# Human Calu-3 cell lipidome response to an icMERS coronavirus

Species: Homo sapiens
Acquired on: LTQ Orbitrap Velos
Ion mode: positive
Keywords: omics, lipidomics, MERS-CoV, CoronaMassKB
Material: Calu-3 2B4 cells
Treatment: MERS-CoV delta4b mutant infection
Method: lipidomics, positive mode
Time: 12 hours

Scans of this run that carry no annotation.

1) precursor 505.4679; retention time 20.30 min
114.9074/6 123.0812/6 128.9538/25 164.9287/13 167.9796/9
184.0734/100 187.9016/5 194.9334/6 198.9749/21 220.9588/10
226.0191/7 248.9272/7 318.9534/6 321.7108/5 375.1736/8
376.1763/16 403.3236/6 446.2727/14 447.3365/9 465.2378/10
487.3770/7

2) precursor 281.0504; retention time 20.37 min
165.1252/4 179.2038/5 184.1248/3 245.1880/39 246.2060/17
263.2062/100 264.2009/34

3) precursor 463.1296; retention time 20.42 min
193.0407/13 209.1003/6 221.0948/6 255.1375/13 281.2377/4
283.1969/4 304.9407/8 308.3682/6 318.3151/4 333.2710/6
341.2065/4 345.1683/5 347.4044/5 361.3620/4 374.3021/3
389.3724/6 400.3545/4 401.4762/5 403.4500/19 405.4191/10
407.3062/9 419.3432/10 420.3654/6 427.2066/7 444.3471/35
445.3836/100 446.3756/30 447.5026/4

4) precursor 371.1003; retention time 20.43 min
116.9681/30 149.0452/7 195.0364/82 266.9995/44 268.9505/6
268.9786/6 281.0516/13 285.0102/100 286.2128/3 287.1645/12
299.0622/10 315.1593/36 355.0705/19

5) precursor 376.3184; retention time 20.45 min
164.0055/1 217.1958/1 235.2062/1 252.2326/1 293.1868/1
302.1862/1 314.1469/1 316.1621/16 334.1732/2 358.2511/1
376.3191/100

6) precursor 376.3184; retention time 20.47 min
223.0383/5 293.2794/6 302.2865/9 316.1832/100 321.0002/41
334.1146/4 358.2432/21 359.2073/9 360.1566/4

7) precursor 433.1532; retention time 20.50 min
171.0928/4 215.1200/12 223.0199/9 244.9605/8 271.1858/12
279.0798/36 321.0192/29 335.2104/95 377.0981/100 398.3684/3
416.3799/6

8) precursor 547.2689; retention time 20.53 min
220.9028/6 266.3027/5 292.2889/11 293.1011/16 294.1773/8
304.2495/5 305.2282/7 306.1740/12 318.2399/7 378.3158/7
396.3898/5 441.3551/9 459.1611/9 462.2699/9 465.2466/4
471.4892/16 485.7066/5 487.0673/14 488.2151/5 489.5507/13
490.3031/24 491.1956/80 501.4679/8 503.4698/7 511.5397/8
528.3727/23 529.3595/100 530.4169/37

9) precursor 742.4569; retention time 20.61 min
230.1284/29 285.2429/15 399.8244/29 406.4514/16 433.2318/29
445.1449/16 480.5351/19 488.4551/27 489.2748/26 501.2551/27
502.4026/22 579.7462/28 601.6627/14 622.3723/14 627.3962/24
640.4180/19 657.4413/38 658.3003/34 660.4060/23 661.2718/16
682.4133/27 683.6595/35 698.4094/38 706.7668/24 707.5361/19
724.6226/100 725.6909/32 732.9199/22

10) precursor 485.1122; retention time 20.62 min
133.0094/20 242.2384/100 243.2242/95 244.1387/14 333.3057/3
351.1994/6 466.4041/7 467.4365/13

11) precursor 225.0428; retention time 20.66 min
82.9924/3 97.0560/6 99.1186/4 120.9910/3 127.0768/8
133.0796/8 137.1301/7 141.0857/6 143.1518/4 144.0967/4
147.0416/8 153.1720/6 165.1225/20 168.1663/8 179.1698/9
183.1713/13 184.1273/5 184.7917/7 189.1610/15 190.1961/7
207.0873/100 208.9891/70 209.8582/4 211.0485/10

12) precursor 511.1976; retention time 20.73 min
104.1070/4 184.0736/14 455.1363/100 511.1990/19

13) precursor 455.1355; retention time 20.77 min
199.0895/6 200.9884/8 213.1150/23 225.1751/6 228.2185/5
255.1529/5 284.1401/5 285.2163/12 297.1861/8 323.0810/7
333.1475/5 357.2575/7 359.2873/7 375.1876/28 381.3620/5
383.3089/6 394.3610/12 395.3017/27 396.3300/8 397.3831/21
399.2606/16 413.1966/8 419.4452/18 427.4299/5 436.4390/39
437.3290/100 438.3661/20 446.8292/42

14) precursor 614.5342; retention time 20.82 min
140.0599/4 363.2711/5 460.4374/15 475.4419/30 476.5258/4
501.5166/10 502.4532/100 503.4603/14 597.5131/5 599.3862/3

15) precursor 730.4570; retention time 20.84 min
184.0671/42 219.0782/32 351.3364/18 355.2312/15 395.4653/25
426.2379/16 432.1418/17 433.4053/17 477.3195/34 489.3591/23
503.3294/17 504.5400/32 505.9745/25 611.2031/19 614.5693/17
621.4602/26 645.5972/63 646.3762/26 648.4271/26 658.6469/30
670.8147/61 671.6479/42 672.4356/22 676.7576/15 695.6088/16
703.1516/16 712.6718/68 713.6351/100

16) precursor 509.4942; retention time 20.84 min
92.9721/5 128.9537/9 133.0863/6 155.0110/14 171.1403/8
184.0736/32 210.0037/5 255.2509/13 256.2518/7 292.3654/6
320.8252/6 340.0553/6 360.0334/5 367.2838/13 368.2879/100
368.8820/7 387.3004/15 411.0949/16 434.1589/5 436.4519/5
449.2144/8 450.9820/9 467.1588/7 469.1062/6

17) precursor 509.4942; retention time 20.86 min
184.0945/5 203.1560/3 219.1855/3 230.2149/4 254.1919/43
255.1964/100 256.2759/45 367.3790/5 368.3185/37 387.2740/6
421.4002/6 422.3416/12 449.4384/9 450.7439/3 453.3705/3
467.2058/5 473.4363/6 491.4134/19 492.4177/29

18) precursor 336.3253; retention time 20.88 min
95.0854/9 97.1011/6 109.1012/8 111.1169/4 114.0916/3
121.1012/4 123.1167/7 128.1072/4 135.1169/5 137.1326/5
142.1230/4 149.1327/3 151.1485/3 156.1380/3 161.1323/3
165.1646/3 170.1541/3 175.1484/3 189.1635/3 205.1951/3
219.2113/3 240.2327/3 244.1775/7 280.1190/4 301.2896/33
318.2873/3 319.2997/62 336.3243/100

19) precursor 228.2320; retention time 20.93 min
69.0913/10 71.0557/15 86.0419/14 88.0846/100 94.9597/5
99.0811/14 100.0264/9 102.1233/58 111.0656/5 113.1116/21
114.0911/16 116.1000/39 121.0565/10 126.0818/23 129.1600/15
130.1441/26 137.0388/9 144.1298/15 167.1639/9 167.9824/5
170.1898/3 172.1588/40 192.1200/13 193.2301/44 209.1508/8
210.1935/89 210.9998/8

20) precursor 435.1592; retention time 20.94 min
125.0001/12 147.1172/7 148.1206/9 163.0160/3 184.0737/14
190.1685/3 216.1470/4 223.0526/3 224.0556/5 244.9980/25
246.0018/11 247.0024/3 279.1158/2 280.1180/6 321.0295/6
322.0329/11 323.0337/2 377.0917/7 378.0954/26 379.0970/7
435.1599/100

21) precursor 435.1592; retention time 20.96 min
124.9380/7 154.0373/6 160.0405/3 169.0668/4 171.1088/10
184.1239/12 215.1172/5 216.1051/11 223.0461/8 224.0845/10
244.9666/15 245.9748/6 279.1318/10 280.1086/32 281.1198/8
321.0360/20 322.0306/24 323.0198/11 335.1785/7 337.1862/20
375.3874/5 377.1597/26 378.1432/100 379.1420/44 399.3898/3
416.3857/6 417.3829/29 418.4084/9

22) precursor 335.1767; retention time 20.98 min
81.0034/7 95.0390/6 109.1201/11 121.0509/6 123.0586/13
135.1271/11 149.1419/7 159.1521/7 195.0758/12 205.1848/10
213.0575/5 215.1092/7 221.2198/9 223.0183/29 235.2001/11
237.1548/15 243.1476/33 251.1924/8 261.2984/7 271.2398/38
275.2282/8 277.1561/19 279.0498/100 289.1321/7 291.2479/7
299.2848/17 305.1896/6 317.3097/95

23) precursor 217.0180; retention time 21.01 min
69.0846/8 72.0715/6 97.0735/5 105.0412/11 111.0576/7
114.0802/6 119.0038/44 123.1424/4 130.1092/7 130.8859/3
133.0436/85 135.0552/24 143.1033/4 147.0147/52 155.0454/27
156.1648/9 157.0391/88 161.1565/100 169.2014/6 173.0797/45
175.1078/59 175.9444/36 189.0718/22 199.1591/64 200.0920/6

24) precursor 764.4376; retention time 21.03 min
276.2372/10 455.2076/52 480.4295/3 511.1832/100 579.5259/11
661.2238/4 746.5507/10 747.5873/3

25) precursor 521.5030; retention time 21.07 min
242.1953/18 245.2581/10 263.1828/18 280.2331/100 503.4619/4

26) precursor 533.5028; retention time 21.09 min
245.1954/9 254.2258/54 263.2073/17 280.2469/100

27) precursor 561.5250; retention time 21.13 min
245.2108/7 246.2336/12 247.2081/6 263.2193/9 264.2292/24
265.2305/11 280.2666/62 281.2784/100 282.2596/56 543.5408/5
561.5212/6

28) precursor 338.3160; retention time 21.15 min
165.0934/6 170.1383/17 189.0207/4 209.2035/4 212.1329/25
218.2426/7 226.1385/11 237.1411/8 240.0955/13 242.1894/7
250.3134/5 251.2305/5 254.1840/19 262.1002/4 264.0978/5
265.1830/6 267.3175/7 268.2985/20 276.2987/10 278.3449/15
282.2307/34 293.3151/6 294.2019/5 296.2874/18 297.3050/6
308.3855/10 320.2924/100 321.2909/54

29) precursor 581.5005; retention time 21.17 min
184.0572/25 295.2795/11 297.2200/10 302.2328/25 335.1964/11
435.4003/11 441.0641/72 442.1366/26 449.4416/15 461.3922/27
463.3134/13 465.4034/11 482.3993/11 483.4551/16 484.2479/17
500.2872/10 518.2025/10 519.1973/10 521.3676/66 522.4810/11
523.6434/45 537.4188/12 545.4767/19 546.3546/14 562.8420/18
563.5170/88 564.3893/100 565.0897/22

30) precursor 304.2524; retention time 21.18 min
99.0595/5 121.1517/4 123.1537/3 135.0907/4 149.1752/10
151.1879/4 159.0974/5 161.1936/5 163.1275/8 175.1428/9
177.0820/7 179.2244/4 185.1735/6 189.0851/16 205.1998/7
210.2091/4 213.2540/5 215.1708/6 220.0756/5 227.2511/4
243.2650/17 247.2567/3 257.1564/9 267.2932/7 269.3090/20
285.3483/77 286.3371/6 287.2699/100

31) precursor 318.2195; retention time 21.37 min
111.0708/6 113.0907/7 135.0077/7 148.9878/16 187.0839/6
203.1994/10 206.1205/7 207.2238/4 216.1522/5 226.9463/11
245.1254/15 250.1992/9 258.2411/5 260.1755/11 261.1913/19
262.2872/13 262.9827/5 265.0948/5 273.1274/7 276.2592/24
282.2949/38 283.3214/20 286.1835/6 287.7899/5 289.1975/10
290.3377/7 300.2381/100 301.3189/71

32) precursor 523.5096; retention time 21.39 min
104.1071/19 105.1108/5 113.9354/3 184.0736/100 185.0773/19
242.9445/13 243.9428/10 244.9419/12 449.3599/4 452.2369/3
463.3769/9 486.2198/3 487.2392/5 505.3491/6 511.5132/3

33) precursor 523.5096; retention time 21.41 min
183.9955/34 185.0091/9 243.1971/18 244.2317/8 264.3181/10
280.3445/40 281.2361/74 282.2673/43 341.2635/5 349.3131/5
365.2932/6 383.4273/17 391.4281/7 407.4155/10 435.4371/9
439.4445/5 449.4041/13 451.4868/5 463.3661/42 464.4998/6
465.4605/13 477.2919/8 479.5760/5 486.3242/6 487.5194/10
488.4007/7 505.4338/100 506.5211/32

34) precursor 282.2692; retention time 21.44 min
222.2556/3 246.2089/43 247.2004/6 264.2444/100 265.2205/16

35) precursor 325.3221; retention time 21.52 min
86.0466/6 109.1373/13 123.0946/13 125.0479/9 137.1519/10
151.1498/8 165.1711/16 191.1913/5 197.1441/6 205.1826/7
212.1912/5 219.2522/5 235.2722/7 251.2284/7 253.2552/7
255.1937/10 263.2297/6 265.2853/15 267.2232/11 269.2548/7
279.3007/9 280.2950/13 281.2738/5 283.3252/9 289.2913/34
296.3129/9 298.3249/65 307.2612/100

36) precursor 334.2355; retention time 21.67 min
124.0421/14 133.1051/11 148.8984/11 151.1299/9 162.2062/8
179.0806/15 188.0610/18 194.0754/30 195.2429/12 208.0968/26
212.7903/14 220.1404/9 222.1600/15 233.2651/13 246.2243/10
250.1640/21 252.2525/10 264.2048/15 272.1191/21 276.1783/20
291.2164/8 292.1255/14 296.2649/12 304.2736/22 316.2116/100
317.1906/27 319.6810/8 327.2123/19

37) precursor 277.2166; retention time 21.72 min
81.0679/6 109.0696/7 111.1240/17 122.8358/6 133.0857/8
134.9870/40 136.9851/20 149.0126/25 151.0672/22 161.0550/31
163.1145/20 165.1394/29 167.1080/5 175.0951/34 179.1263/20
189.0161/12 193.1216/15 203.1145/31 207.1306/8 217.2076/10
221.1788/9 231.1743/10 233.1338/5 235.1341/9 241.2999/6
249.1807/5 259.2098/100 260.2200/9

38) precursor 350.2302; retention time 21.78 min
109.0535/5 124.0282/5 165.1040/6 169.1439/12 181.0987/5
194.1931/6 210.1447/4 226.2150/8 238.1404/10 248.2072/10
251.0447/9 254.2939/7 262.2490/18 263.2540/10 266.1884/4
276.2254/5 278.2208/5 280.2222/12 289.2200/4 290.2498/19
292.3477/40 305.2034/5 308.2490/12 315.2762/20 319.2338/6
331.1379/5 332.2907/100 333.2627/72

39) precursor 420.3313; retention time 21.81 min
171.0340/92 266.2247/10 403.2612/100

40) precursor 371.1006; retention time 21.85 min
116.9681/36 149.0453/7 195.0364/82 266.9995/44 268.9508/6
268.9787/4 281.0515/12 285.0102/100 299.0617/10 355.0707/17

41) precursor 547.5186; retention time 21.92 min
245.1467/8 263.2036/18 268.2166/45 280.2258/100 443.3615/4
529.5194/4 530.4246/6

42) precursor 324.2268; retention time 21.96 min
86.0710/7 97.0749/12 108.9885/10 111.0466/16 123.0843/9
142.1135/7 156.0854/11 170.2105/17 184.1891/27 193.2363/9
198.2017/30 212.1908/41 226.2637/30 240.2619/43 247.3100/9
254.2532/27 263.2515/10 264.1773/10 265.3206/29 266.3266/10
268.2519/59 278.3481/9 282.2676/59 287.3542/14 296.3450/29
305.3405/36 306.3357/100 307.1725/30

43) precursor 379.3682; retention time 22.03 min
122.9867/4 151.1072/4 195.0420/4 207.2100/4 221.1323/5
235.2064/6 245.2560/4 251.2185/4 263.2612/4 267.1281/4
281.2620/4 287.2122/14 291.3175/5 305.2488/6 307.3000/8
318.2441/4 319.2271/28 320.2809/4 321.3443/6 323.3878/10
333.2946/7 335.2783/6 337.2708/7 343.2315/17 351.3851/4
361.2732/100 362.4315/8 370.6762/4

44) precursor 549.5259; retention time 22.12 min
245.2080/5 246.2896/9 247.2331/6 263.2164/11 264.2569/20
265.2422/10 268.2431/26 269.2516/41 270.2530/20 280.2711/54
281.2622/100 282.2724/57 531.5200/11 532.4560/4

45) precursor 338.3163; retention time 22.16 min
97.1184/3 124.1172/3 125.1267/4 135.1111/9 137.1367/3
149.1433/4 172.0292/5 193.2225/7 210.2078/4 212.1176/12
221.1693/3 224.2764/6 226.1292/4 236.2390/4 240.1925/13
254.2968/10 256.2055/5 276.3350/5 280.3492/4 285.3491/11
291.2701/3 293.2664/8 296.3567/21 302.3264/13 303.3321/33
308.3513/4 320.3260/89 321.2876/100

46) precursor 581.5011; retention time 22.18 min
293.2013/9 313.3400/15 314.2705/15 337.2702/10 338.3799/11
339.2434/14 423.4374/12 441.2090/79 442.0073/16 447.2326/100
447.9924/39 461.0698/12 463.4558/21 477.2908/11 481.6756/15
483.3651/9 493.5617/15 500.2983/13 521.5051/66 523.4791/27
525.2762/22 535.5007/23 537.4119/10 538.5356/10 545.6597/10
563.4189/83 564.5483/44 565.4304/28

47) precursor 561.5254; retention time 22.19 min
245.2016/7 246.2006/9 247.2769/4 263.2273/8 264.2297/16
265.2306/8 280.2487/50 281.2765/100 282.2572/50 427.3801/4
501.4391/3 525.6035/5 526.5326/6 543.5663/21 544.5629/17

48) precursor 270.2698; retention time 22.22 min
111.0654/3 157.0612/4 164.1322/5 171.0745/4 178.1467/4
199.1529/4 233.2582/5 234.1847/60 235.1670/23 251.2977/4
252.2028/100 253.1706/33

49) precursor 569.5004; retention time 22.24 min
251.1863/8 289.9739/9 302.2745/17 319.3068/12 339.3769/9
341.3446/9 367.3105/9 397.2640/8 423.8630/9 425.2360/8
430.9462/22 451.3087/9 465.4356/51 469.2409/11 483.2654/49
484.2964/30 485.3168/8 488.3106/9 495.3523/19 509.3675/48
510.3837/8 511.4799/20 523.6252/8 533.5598/18 551.5070/100
552.5223/59 553.5309/23 560.6713/18

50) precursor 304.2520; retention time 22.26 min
124.9635/4 164.0747/3 173.0966/8 174.0989/3 201.1279/51
202.1310/27 220.1432/4 287.2384/12 304.2543/100

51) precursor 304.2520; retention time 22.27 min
149.1458/3 163.1493/4 173.1139/5 177.1774/6 189.1833/4
201.0818/100 202.1585/21 203.1406/6 219.1809/8 269.2571/9
287.2660/48
